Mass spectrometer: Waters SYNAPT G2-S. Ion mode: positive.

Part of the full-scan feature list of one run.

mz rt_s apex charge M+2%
482.7552 9 3.2e2 - -
302.1445 13 5.1e2 - -
97.9690 13 4.8e2 - -
584.8170 13 4.0e2 - -
449.2856 13 3.1e2 - -
114.1029 14 4.4e2 - -
332.2650 17 1.6e3 - -
635.5937 17 1.3e3 - -
678.4862 17 5.4e2 - -
636.5035 18 3.9e3 - -
607.4677 18 2.3e3 - -
318.2493 18 2.0e3 - -
605.5116 18 1.2e3 - -
540.7912 18 1.0e3 - -
609.5721 19 3.1e3 - -
128.9512 22 4.9e3 - -
386.2750 23 7.8e4 2 -
413.2346 23 7.4e4 1 29
372.2593 23 4.9e4 2 -
449.2110 23 4.7e4 1 38
194.1178 23 4.0e4 1 -
443.2675 23 3.5e4 1 -
359.3153 23 3.3e4 - -
113.9640 23 3.0e4 - -
385.2031 23 3.0e4 1 14
453.1671 23 2.7e4 1 14
459.2401 23 2.5e4 1 19
477.2502 23 2.4e4 1 19
192.1020 23 2.2e4 1 -
675.2600 23 2.0e4 1 15
421.1796 23 1.8e4 1 41
380.2243 23 1.8e4 1 -
188.0007 23 1.7e4 - -
426.2295 23 1.7e4 1 -
350.2578 23 1.6e4 2 -
537.8990 23 1.5e4 - -
216.0995 23 1.4e4 - -
239.2371 23 1.3e4 1 -
481.2214 23 1.2e4 1 22
231.9791 23 1.2e4 - -
296.0081 23 1.2e4 - -
421.2504 23 1.1e4 - -
131.9746 23 1.1e4 - -
131.9302 23 1.0e4 - -
164.9846 23 9.9e3 - -
431.2088 23 9.0e3 - -
421.2899 23 9.0e3 1 -
403.2141 23 8.7e3 - -
570.9290 23 8.4e3 - -
167.9939 23 8.2e3 - -
358.2442 23 8.1e3 - -
385.7772 23 7.9e3 - -
352.1931 23 7.8e3 - -
388.2753 23 7.7e3 - -
460.2684 23 7.5e3 1 -
397.2921 23 7.5e3 - -
288.2894 23 7.2e3 - -
331.1876 23 7.1e3 - -
257.2473 23 6.3e3 - -
727.4585 23 6.2e3 1 -
742.5045 23 6.2e3 - -
801.5745 23 6.1e3 1 -
572.9272 23 6.0e3 2 -
330.2764 23 5.9e3 - -
132.0809 23 5.9e3 - -
393.2199 23 5.9e3 - -
639.4067 23 5.8e3 - -
471.1928 23 5.2e3 - -
131.0019 23 5.2e3 - -
465.2498 23 5.2e3 - -
359.2436 23 5.1e3 - -
595.3801 23 5.1e3 - -
149.9407 23 5.0e3 - -
72.9374 23 5.0e3 - -
393.1359 23 4.8e3 - -
133.9274 23 4.7e3 - -
458.2443 23 4.5e3 - -
398.2344 23 4.4e3 - -
149.0600 23 4.4e3 - -
861.4380 23 4.4e3 - -
205.1222 23 4.3e3 - -
401.2482 23 4.2e3 - -
584.4016 23 4.0e3 - -
391.2320 23 4.0e3 - -
807.5173 23 3.9e3 - -
342.2691 23 3.9e3 - -
408.2322 23 3.7e3 - -
441.2630 23 3.7e3 - -
447.2166 23 3.4e3 - -
507.3282 23 3.2e3 - -
383.1068 23 3.1e3 - -
180.1750 23 2.9e3 - -
219.9618 23 2.9e3 - -
539.1803 23 2.9e3 - -
306.2781 23 2.9e3 - -
351.2568 23 2.8e3 - -
363.2142 23 2.8e3 - -
57.0701 23 2.7e3 - -
444.3055 23 2.7e3 - -
435.2351 23 2.7e3 - -
